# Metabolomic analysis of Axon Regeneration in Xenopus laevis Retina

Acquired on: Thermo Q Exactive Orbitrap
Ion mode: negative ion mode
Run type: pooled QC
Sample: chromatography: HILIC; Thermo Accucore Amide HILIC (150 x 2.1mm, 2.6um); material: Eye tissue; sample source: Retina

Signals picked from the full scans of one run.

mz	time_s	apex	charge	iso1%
82.953	135	1.0e5	-	-
146.965	135	9.6e4	-	-
180.972	135	9.1e4	-	-
285.708	135	9.1e4	-	-
198.808	135	8.5e4	-	-
252.014	135	7.2e4	1	8
287.705	135	7.0e4	-	-
126.921	135	6.8e4	-	-
185.865	135	6.5e4	-	-
124.923	135	6.0e4	-	-
142.896	135	5.9e4	-	-
209.833	135	5.9e4	-	-
180.899	135	5.8e4	-	-
105.959	135	5.8e4	-	-
128.958	135	5.6e4	-	-
313.696	135	5.3e4	-	-
314.112	135	4.8e4	1	13
158.978	135	4.7e4	-	-
305.963	135	4.5e4	-	-
135.970	135	4.4e4	-	-
170.870	135	4.4e4	-	-
172.084	135	4.4e4	-	-
248.960	135	4.3e4	-	-
78.918	135	3.8e4	-	-
208.786	135	3.8e4	-	-
207.918	135	3.5e4	-	-
102.956	135	3.5e4	-	-
197.889	135	3.1e4	-	-
275.824	135	3.0e4	-	-
119.946	135	2.9e4	-	-
118.013	135	2.9e4	-	-
159.878	135	2.9e4	-	-
325.184	135	2.9e4	-	-
186.897	135	2.7e4	-	-
141.867	135	2.7e4	-	-
144.894	135	2.5e4	-	-
197.963	135	2.3e4	-	-
213.883	135	2.2e4	-	-
259.816	135	2.2e4	-	-
316.948	135	2.2e4	-	-
